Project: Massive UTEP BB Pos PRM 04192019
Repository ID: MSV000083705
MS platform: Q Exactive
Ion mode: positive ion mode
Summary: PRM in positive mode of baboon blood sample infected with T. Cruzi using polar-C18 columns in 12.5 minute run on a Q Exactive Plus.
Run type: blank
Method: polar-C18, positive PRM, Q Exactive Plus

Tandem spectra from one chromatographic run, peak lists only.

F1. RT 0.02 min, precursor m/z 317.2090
m_z = { 72.938,113.964,178.893,180.888,196.859,206.888,207.886,208.883,224.899,226.893,234.882,235.881,236.878,252.849,266.873,267.825,270.859,281.859,282.813,285.836,294.812,294.866,299.816,300.822,306.812,307.810,310.807,312.823 };
I = { 29,20,14,21,17,57,13,82,28,22,22,14,25,30,16,24,21,13,32,31,18,25,20,25,100,27,17,40 };

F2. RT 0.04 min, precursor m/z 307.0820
m_z = { 55.935,57.936,70.045,72.938,113.870,113.964,132.969,180.888,182.889,190.873,197.875,197.891,199.891,208.883,209.885,217.900,225.869,226.894,227.895,235.893,237.870,255.881,260.887,264.872,265.874,266.875,278.897,283.876 };
I = { 15,79,7,25,15,17,7,19,27,5,13,20,45,38,15,8,5,21,9,16,17,100,10,23,20,5,25,64 };

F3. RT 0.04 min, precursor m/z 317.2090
m_z = { 55.935,72.938,84.960,90.948,113.964,120.084,180.888,190.873,196.860,206.888,208.882,226.894,239.877,248.903,250.878,254.890,265.875,266.873,270.859,276.855,281.860,283.875,284.886,293.861,293.893,294.866,299.871,306.812 };
I = { 15,29,13,7,31,7,10,7,7,26,44,12,6,8,24,8,7,49,11,15,84,26,7,100,10,73,24,14 };

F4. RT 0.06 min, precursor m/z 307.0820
m_z = { 55.935,57.936,70.048,72.938,81.071,84.960,113.870,116.972,180.889,182.888,197.875,197.891,199.891,208.883,209.884,210.886,217.903,226.893,227.894,235.894,237.872,243.881,255.881,264.874,265.868,266.876,278.897,283.877 };
I = { 7,72,22,9,4,5,9,5,5,17,17,16,34,18,8,4,7,6,5,6,17,6,100,18,18,4,25,77 };

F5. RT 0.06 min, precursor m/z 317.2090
m_z = { 51.941,51.943,55.927,72.938,84.960,141.959,180.889,190.872,208.884,220.883,248.901,250.879,265.866,266.873,275.857,276.858,281.861,283.875,284.883,293.860,294.868,299.870 };
I = { 6,5,5,7,12,7,6,7,13,6,7,10,11,39,6,27,83,32,9,100,41,11 };

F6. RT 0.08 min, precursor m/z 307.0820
m_z = { 55.935,57.936,70.049,72.938,84.960,113.870,113.964,141.958,180.888,181.880,182.889,197.875,197.891,199.891,208.883,217.902,225.870,226.895,227.893,236.877,237.874,243.880,255.881,260.885,265.873,278.898,283.875,293.110 };
I = { 4,72,12,16,9,7,5,5,9,5,20,7,19,38,16,9,5,8,4,5,7,6,100,5,7,22,56,4 };

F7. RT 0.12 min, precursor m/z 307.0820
m_z = { 55.935,57.936,70.049,72.938,81.071,84.960,113.870,113.963,116.973,142.936,180.888,182.889,197.875,197.891,199.891,203.167,208.884,209.883,217.902,225.870,226.895,237.870,255.881,260.886,264.871,265.871,278.899,283.875 };
I = { 5,63,15,14,4,6,6,4,4,4,8,19,14,16,42,4,21,7,13,7,4,7,100,4,6,16,16,52 };

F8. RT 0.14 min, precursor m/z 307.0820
m_z = { 55.935,57.936,70.047,72.938,81.071,84.960,95.087,99.854,113.870,116.092,155.974,182.889,197.876,197.891,199.890,203.256,208.883,217.902,226.893,227.895,236.874,237.870,253.861,255.881,264.874,265.872,278.897,283.877 };
I = { 18,71,9,9,6,9,4,4,8,4,5,19,15,8,41,4,20,7,9,6,7,18,4,100,7,10,9,67 };

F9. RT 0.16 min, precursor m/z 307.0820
m_z = { 57.936,60.904,70.049,81.070,84.960,113.870,180.888,182.889,197.875,197.891,198.853,199.891,208.883,209.884,225.871,226.893,235.894,236.880,237.870,243.881,255.842,255.881,265.873,266.874,278.898,283.876 };
I = { 79,5,19,6,8,10,10,24,8,19,5,36,8,7,6,7,6,5,7,5,6,100,8,9,12,61 };

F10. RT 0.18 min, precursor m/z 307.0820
m_z = { 53.011,55.935,57.936,70.048,84.960,95.086,113.870,180.888,182.888,190.872,197.875,199.891,208.882,209.884,217.901,225.872,226.894,227.895,237.870,253.864,255.881,260.886,265.870,266.872,273.895,278.897,283.875,296.827 };
I = { 5,9,82,26,20,7,11,9,20,7,8,41,22,6,8,7,9,6,11,8,100,10,8,8,7,31,96,5 };

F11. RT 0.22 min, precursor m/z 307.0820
m_z = { 55.935,57.936,58.933,63.073,70.047,70.050,72.938,84.960,113.870,180.889,182.889,197.875,197.892,199.891,208.885,217.901,225.870,237.870,242.871,243.881,255.881,256.879,260.885,264.874,265.870,278.897,283.876,284.875 };
I = { 3,73,14,3,4,14,6,24,13,6,29,14,5,42,4,6,7,7,5,17,100,15,4,5,7,18,70,16 };

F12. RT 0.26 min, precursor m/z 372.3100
m_z = { 90.977,158.964,226.951,236.907,304.893 };
I = { 100,12,5,18,4 };

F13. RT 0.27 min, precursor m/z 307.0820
m_z = { 57.936,70.047,70.050,84.960,90.977,91.913,108.951,125.941,180.142,199.892,208.883,225.872,237.872,238.907,245.118,255.881,256.876,258.895,278.897,283.876 };
I = { 32,5,9,5,100,4,4,4,4,19,5,5,5,7,4,45,5,6,6,26 };

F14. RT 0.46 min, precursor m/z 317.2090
m_z = { 52.963,72.938,73.060,84.960,137.832,168.815,174.900,208.884,244.886,248.900,266.872,281.860,283.876,293.860,294.866,299.870 };
I = { 5,6,5,30,6,6,6,10,10,8,10,53,22,100,11,8 };

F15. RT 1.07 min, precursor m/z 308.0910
m_z = { 70.003,70.007,84.960,103.912,139.959 };
I = { 41,78,100,28,23 };

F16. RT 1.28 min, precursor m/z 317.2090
m_z = { 84.960,119.035,181.219,202.949,248.901,266.872,281.860,282.860,283.877,293.861,293.893,294.866 };
I = { 24,6,7,7,10,14,70,8,24,100,12,12 };

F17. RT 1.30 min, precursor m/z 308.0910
m_z = { 52.007,70.004,70.008,73.020,84.960,85.889,235.060 };
I = { 39,76,100,39,83,36,35 };

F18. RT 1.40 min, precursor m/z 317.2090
m_z = { 55.976,84.960,178.862,248.900,265.864,266.873,281.860,283.876,293.861,293.896,294.863,299.870,311.871 };
I = { 7,13,6,12,7,34,54,25,100,12,9,9,8 };

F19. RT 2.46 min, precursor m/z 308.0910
m_z = { 70.005,70.009,84.960,95.071,165.903,193.107,221.020 };
I = { 56,100,39,26,27,29,27 };

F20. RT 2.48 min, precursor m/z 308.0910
m_z = { 70.006,70.009,84.960,125.885 };
I = { 99,100,55,51 };

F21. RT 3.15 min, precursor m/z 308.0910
m_z = { 70.006,70.010,123.956,135.966,139.828,142.122,155.853,209.062 };
I = { 100,77,41,41,33,40,39,48 };

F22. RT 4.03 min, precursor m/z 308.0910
m_z = { 70.006,70.009,105.071,110.063,270.724 };
I = { 100,100,47,43,42 };

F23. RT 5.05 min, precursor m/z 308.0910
m_z = { 56.966,70.007,70.099,86.006,231.184,250.178 };
I = { 18,100,16,16,17,20 };

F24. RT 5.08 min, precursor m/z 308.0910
m_z = { 70.006,70.009,250.297 };
I = { 26,100,24 };

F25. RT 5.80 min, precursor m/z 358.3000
m_z = { 84.960,115.964,117.841,117.960,240.046,342.197,343.204,353.921 };
I = { 8,9,7,13,7,100,9,9 };

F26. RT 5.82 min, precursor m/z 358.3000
m_z = { 115.965,237.138,342.196,343.204 };
I = { 13,12,100,14 };

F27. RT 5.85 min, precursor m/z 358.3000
m_z = { 100.950,115.964,117.960,206.138,218.220,342.196,343.206 };
I = { 14,18,19,15,15,100,22 };

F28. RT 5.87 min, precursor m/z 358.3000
m_z = { 57.071,115.964,117.960,237.136,265.269,342.196 };
I = { 14,14,24,14,12,100 };

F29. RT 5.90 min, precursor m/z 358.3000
m_z = { 117.959,342.196 };
I = { 22,100 };

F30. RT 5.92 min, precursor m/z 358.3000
m_z = { 111.960,115.964,117.960,342.196 };
I = { 19,29,29,100 };

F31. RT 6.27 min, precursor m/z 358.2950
m_z = { 57.071,74.938,86.097,98.108,115.964,117.960,184.073,227.978,290.049,342.197 };
I = { 29,27,33,26,100,49,57,25,26,93 };

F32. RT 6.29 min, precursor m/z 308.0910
m_z = { 70.010,80.978,174.900,220.906,243.922,256.881 };
I = { 100,18,44,76,26,22 };

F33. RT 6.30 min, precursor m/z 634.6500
m_z = { 60.081,86.097,98.984,125.000,184.073,239.153,277.056,447.114,574.056 };
I = { 5,38,5,20,100,6,5,5,6 };

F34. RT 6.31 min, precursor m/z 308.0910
m_z = { 50.916,57.071,70.009,109.920,126.928,220.906,225.911,243.922,245.259 };
I = { 15,17,100,15,17,100,23,30,17 };

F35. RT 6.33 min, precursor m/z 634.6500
m_z = { 56.064,86.097,112.986,125.000,147.978,184.073,395.446,567.758 };
I = { 5,30,6,32,6,100,5,6 };

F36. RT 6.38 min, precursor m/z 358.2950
m_z = { 86.097,105.034,115.964,117.960,130.990,149.060,184.074,251.919,255.230,269.247,342.195 };
I = { 10,22,51,41,9,100,47,9,13,11,19 };

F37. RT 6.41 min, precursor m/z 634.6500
m_z = { 86.097,116.877,125.000,184.073,410.436,530.720 };
I = { 42,4,23,100,5,5 };

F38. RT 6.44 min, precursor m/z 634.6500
m_z = { 70.010,86.097,103.855,125.000,184.073,185.076,249.166,611.530 };
I = { 4,38,5,20,100,6,4,5 };

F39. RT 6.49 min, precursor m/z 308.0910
m_z = { 50.937,59.931,70.008,88.054,94.127,156.890,174.901,220.905,257.876,284.875 };
I = { 19,35,100,18,21,30,47,80,32,27 };

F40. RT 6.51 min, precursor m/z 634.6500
m_z = { 86.097,103.058,120.951,125.000,140.154,184.073,208.262,227.252 };
I = { 36,3,3,19,4,100,3,4 };

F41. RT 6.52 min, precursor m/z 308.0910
m_z = { 59.931,70.008,174.900,192.911,202.895,220.906,228.222,237.106,257.876 };
I = { 21,86,26,79,33,100,21,26,34 };

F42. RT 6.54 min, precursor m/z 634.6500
m_z = { 60.081,86.097,108.117,125.000,132.117,180.884,184.073 };
I = { 4,47,4,35,4,4,100 };

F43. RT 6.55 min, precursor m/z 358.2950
m_z = { 74.938,76.934,86.097,115.964,117.960,184.073,342.195 };
I = { 37,29,37,47,99,100,36 };

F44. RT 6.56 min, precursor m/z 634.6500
m_z = { 60.081,86.097,104.108,125.000,159.858,184.073,476.353,613.781 };
I = { 4,41,5,22,3,100,4,4 };

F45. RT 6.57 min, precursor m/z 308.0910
m_z = { 59.931,70.011,121.029,192.911,202.895,220.906,222.080 };
I = { 41,100,26,45,46,62,29 };

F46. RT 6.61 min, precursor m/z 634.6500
m_z = { 60.081,86.097,125.000,184.073,530.487 };
I = { 5,40,26,100,3 };

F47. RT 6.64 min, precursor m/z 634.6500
m_z = { 56.007,71.073,86.097,98.984,125.000,184.073,185.077,280.794,393.320 };
I = { 4,5,39,4,24,100,5,4,4 };

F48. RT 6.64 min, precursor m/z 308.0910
m_z = { 70.008,95.086,96.036,202.896,220.906,232.877,241.059,243.923,277.836 };
I = { 100,24,23,40,94,25,26,22,23 };

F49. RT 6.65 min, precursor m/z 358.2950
m_z = { 59.019,74.939,86.097,115.964,117.960,184.074,211.805,342.195 };
I = { 15,16,28,69,100,68,17,61 };

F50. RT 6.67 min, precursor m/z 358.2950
m_z = { 72.007,74.938,76.934,88.076,114.135,115.964,116.962,117.960,125.000,184.073,342.198 };
I = { 19,27,26,26,18,100,20,91,18,77,40 };

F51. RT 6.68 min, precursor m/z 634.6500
m_z = { 60.081,71.073,86.097,125.000,184.073,185.078,366.013,410.025,430.270,615.753 };
I = { 4,6,50,33,100,4,4,4,4,4 };
